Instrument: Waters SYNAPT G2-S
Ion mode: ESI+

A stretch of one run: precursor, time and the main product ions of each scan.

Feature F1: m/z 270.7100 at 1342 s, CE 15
59.0499 39
79.0084 52
112.0774 39
125.0982 46
147.0828 32
178.0863 38
178.1217 35
181.1032 40
212.1472 32
215.1058 39
215.1443 66
231.1574 66
239.1804 54
241.1746 100
243.1578 72
244.1662 58
249.1576 33
263.1429 35

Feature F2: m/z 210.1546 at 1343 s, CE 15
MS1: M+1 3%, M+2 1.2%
112.0769 100
127.0739 37
134.0205 30
137.1176 28
139.0899 27
141.1028 38
143.1166 28
143.1218 29
152.0763 41
162.0550 22
162.1983 23
176.9848 70
178.9606 20
183.1058 23

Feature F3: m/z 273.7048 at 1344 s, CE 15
78.9843 23
95.0480 19
99.0689 20
119.0829 23
126.0911 44
136.0977 25
164.9438 18
178.1246 20
187.1279 29
197.1398 38
202.1588 31
207.1226 34
215.1330 40
244.1666 100
244.1765 37
252.1270 35
253.1265 22
261.0178 24

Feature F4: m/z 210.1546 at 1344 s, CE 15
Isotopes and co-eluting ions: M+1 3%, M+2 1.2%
60.0828 49
112.0769 31
119.1034 100
124.1554 26
126.0618 89
130.9331 54
137.1171 38
149.0417 30
177.0668 86
194.0154 27
194.0232 36

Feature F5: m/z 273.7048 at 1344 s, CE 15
93.0737 39
103.0551 50
112.0766 62
121.0650 35
150.0923 100
160.1147 38
161.1139 61
164.1058 46
166.0892 78
172.0397 38
173.1171 56
187.1479 35
206.1158 45
230.1501 31
231.1116 31
235.1159 32
248.1476 33
252.1225 40

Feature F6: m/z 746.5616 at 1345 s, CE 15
104.8793 26
133.0894 20
250.8824 20
307.2969 19
335.1880 18
409.8650 33
440.0693 22
441.0302 18
493.7381 19
614.5846 19
650.5294 20
664.4601 22
665.2822 19
682.9336 26
729.5451 19
730.5311 28
746.5515 56
746.5640 100

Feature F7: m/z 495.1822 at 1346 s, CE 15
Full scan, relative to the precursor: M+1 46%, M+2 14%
99.0692 6
125.1088 29
126.1128 17
171.1150 9
193.0174 62
195.0031 7
250.9682 18
266.9991 30
268.9977 10
297.0936 9
365.8200 6
398.8498 6
428.1896 8
435.2027 11
435.7335 6
450.1847 9
466.2306 5
495.1809 100

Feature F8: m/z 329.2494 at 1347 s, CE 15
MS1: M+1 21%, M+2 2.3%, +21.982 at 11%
79.9859 45
124.0770 38
164.0738 49
167.0864 49
182.8338 38
189.1142 45
194.1171 100
203.1223 48
203.9866 43
224.1309 36
227.9038 54
233.1765 38
234.1150 41
248.1476 78
270.2419 70
294.9535 51
318.1902 36
329.2506 61

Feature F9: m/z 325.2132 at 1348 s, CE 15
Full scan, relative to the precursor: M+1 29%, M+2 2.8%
78.9863 12
103.0220 6
131.0824 6
136.1136 13
173.0572 10
187.2250 10
202.1195 11
211.1479 6
222.1500 8
238.1432 9
252.9932 7
266.1395 100
267.0018 10
268.2639 92
269.2640 12
309.3377 7
310.3130 8
325.2112 19

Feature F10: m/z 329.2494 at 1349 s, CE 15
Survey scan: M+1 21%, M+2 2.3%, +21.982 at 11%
78.9854 91
103.0229 44
109.1028 52
124.0761 91
145.1161 100
156.0933 53
162.1259 64
195.1087 51
203.1245 75
204.1375 43
207.1007 46
256.1180 45
269.2686 66
272.1396 58
272.1837 46
299.7028 62
301.6781 90
304.2363 43

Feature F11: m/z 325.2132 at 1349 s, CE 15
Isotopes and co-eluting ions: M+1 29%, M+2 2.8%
150.1328 11
168.1030 11
184.1107 9
191.1077 12
192.1391 19
208.1635 10
209.1285 9
222.1469 10
222.1698 9
238.1451 30
244.1562 9
266.1405 100
267.1426 10
268.2648 74
281.2996 9
308.3278 12
310.3132 18
325.2142 12

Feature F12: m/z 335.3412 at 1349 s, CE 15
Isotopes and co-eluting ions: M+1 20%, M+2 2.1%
85.0767 6
86.1054 3
91.0563 3
95.0642 2
122.0585 8
125.1049 5
167.1527 4
182.1698 3
206.1366 3
216.1597 2
239.1744 5
248.2410 4
265.0234 3
276.2289 12
278.2453 5
296.3309 3
309.2047 2
335.3404 100

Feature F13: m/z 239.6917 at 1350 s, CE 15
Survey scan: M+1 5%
67.0331 77
107.0691 61
111.0693 100
112.0757 85
119.1020 61
142.0039 54
157.9695 56
163.1588 58
174.8994 57
179.0822 53
187.0841 71
192.1404 88
193.1315 50
210.1522 64
210.1577 60
236.1010 95
236.1422 65
238.1527 57

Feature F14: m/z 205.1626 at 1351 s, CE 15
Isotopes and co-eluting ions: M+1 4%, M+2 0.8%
72.0397 100
77.0406 85
79.0476 41
88.0049 45
94.0674 44
95.0480 39
98.0595 61
119.1014 38
121.0657 74
136.0397 36
143.1149 37
143.1185 42
146.0867 59
146.0919 48
164.0709 88
166.0851 48
178.1227 100
180.1377 54

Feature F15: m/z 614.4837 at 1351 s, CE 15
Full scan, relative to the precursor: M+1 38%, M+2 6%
133.0876 18
180.1426 19
279.1660 20
279.1724 24
325.1769 21
348.1552 28
358.9998 17
409.9874 18
469.2120 51
530.2622 24
558.1432 18
571.4517 16
584.2342 19
597.2598 21
597.4618 39
599.7607 16
599.7876 26
614.4879 100

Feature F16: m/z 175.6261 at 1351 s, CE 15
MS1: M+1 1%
74.0980 69
93.0704 100
98.9627 30
121.0684 71
151.0905 42
164.0728 81

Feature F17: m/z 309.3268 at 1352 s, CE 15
58.9894 5
121.0669 6
140.8433 5
156.1405 4
167.1563 7
180.9692 4
190.9335 12
192.1192 5
212.8568 5
226.1446 6
227.2041 6
238.7468 6
254.2437 8
279.1716 5
294.0660 6
294.1858 4
306.2956 4
309.3259 100

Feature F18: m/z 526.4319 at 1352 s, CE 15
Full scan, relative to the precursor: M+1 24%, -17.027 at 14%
168.1014 50
175.9361 45
194.1157 42
282.9189 67
282.9843 62
294.1366 60
321.8648 100
330.1841 61
372.2759 43
426.6849 44
457.3650 54
463.2455 42
469.2344 79
471.2267 57
486.6715 45
487.7426 51
498.2795 96
520.0994 52

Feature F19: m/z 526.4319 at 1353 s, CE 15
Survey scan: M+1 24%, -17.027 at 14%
83.0874 66
89.0612 46
136.0390 45
139.0592 64
147.0128 53
191.1275 51
195.1353 50
290.1391 60
336.2847 58
350.1359 50
405.2146 42
412.4800 52
456.2131 60
470.2302 98
471.2154 100
494.7194 58
496.2227 68
496.2635 61

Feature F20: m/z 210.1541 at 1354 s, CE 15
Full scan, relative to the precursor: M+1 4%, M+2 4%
73.9641 17
112.0757 15
130.0945 48
138.1061 82
150.0921 91
178.0866 28
179.0813 100
194.0172 25

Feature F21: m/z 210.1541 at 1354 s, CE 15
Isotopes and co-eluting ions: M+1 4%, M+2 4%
107.0884 27
124.0376 55
133.0482 33
149.0694 100
179.0952 57
191.0054 33

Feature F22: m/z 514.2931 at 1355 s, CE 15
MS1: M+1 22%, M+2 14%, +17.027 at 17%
112.0767 15
262.1633 14
266.1418 17
317.1811 25
321.0210 15
334.2156 14
454.2294 25
455.2199 67
455.2293 54
455.2423 18
456.2101 16
456.2224 52
456.2450 17
457.2315 21
464.3671 14
490.1432 16
497.3018 22
514.2916 100

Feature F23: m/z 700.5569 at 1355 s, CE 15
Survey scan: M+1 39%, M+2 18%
69.0704 48
117.0933 35
228.2695 49
267.0002 43
312.3717 46
355.0674 75
507.2107 39
524.4211 48
566.3116 31
585.7422 52
605.6761 31
645.2685 57
649.4075 52
674.3063 45
683.5378 52
698.1349 36
700.5478 100
700.5662 38

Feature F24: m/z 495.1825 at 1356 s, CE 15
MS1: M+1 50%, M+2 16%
98.0640 8
123.0799 6
125.1078 77
126.1152 7
139.0667 7
171.1147 22
186.1041 6
192.9835 8
193.0173 85
210.0096 7
227.1976 7
249.1622 7
250.9700 35
266.9990 37
267.9985 18
401.2711 7
435.2065 8
495.1851 100

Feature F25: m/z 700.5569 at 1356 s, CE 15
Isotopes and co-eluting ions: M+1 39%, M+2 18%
179.1233 31
196.1328 27
199.2026 35
230.8647 56
254.2818 28
287.2631 40
299.3139 33
342.0135 57
345.3022 30
354.0910 26
355.0706 35
472.2751 27
503.3015 44
621.3853 33
641.4047 24
643.2807 33
645.3460 53
700.5585 100

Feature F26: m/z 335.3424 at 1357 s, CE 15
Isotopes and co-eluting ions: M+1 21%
50.9442 3
78.9850 4
84.0799 4
85.0787 5
125.1107 5
145.0469 4
168.9771 3
175.0198 3
181.1720 4
194.1643 2
209.1282 3
222.2184 3
222.2235 3
273.0760 4
280.2983 2
280.3052 5
316.2769 3
335.3419 100

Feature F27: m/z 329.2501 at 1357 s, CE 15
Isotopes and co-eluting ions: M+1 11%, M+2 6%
111.0625 68
112.0767 79
158.0732 58
174.1041 59
203.1297 52
205.0788 57
205.1673 65
219.1380 95
222.1557 92
226.1258 76
243.1546 70
258.2785 66
268.2639 58
272.1360 60
291.1376 53
300.6989 100
301.1837 63
329.2499 61

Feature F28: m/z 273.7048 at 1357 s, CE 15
122.0588 67
123.0681 59
134.0964 50
137.1086 100
138.0904 35
150.0915 31
161.0830 31
162.0570 35
174.1380 42
178.0878 49
180.1036 69
186.1025 41
194.0856 34
197.0839 86
215.1044 29
233.1253 31
244.1672 54
267.1437 34

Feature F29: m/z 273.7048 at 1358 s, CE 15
77.0392 23
111.0826 21
123.0820 34
136.0403 23
149.0629 33
159.1164 29
166.0835 23
166.1044 29
172.1028 26
176.1074 38
176.1302 24
202.1606 22
207.2124 25
215.1106 22
216.1546 29
218.1242 35
218.1572 23
244.1653 100

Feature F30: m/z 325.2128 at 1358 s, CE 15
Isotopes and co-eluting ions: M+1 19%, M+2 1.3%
86.0575 9
98.0609 11
107.0847 13
119.0183 8
121.1027 12
143.0854 18
149.0971 34
180.1049 21
192.1004 8
200.1505 12
238.1421 25
266.1414 100
267.1411 20
268.2644 73
300.1953 8
308.3080 12
308.3320 15
310.3096 17
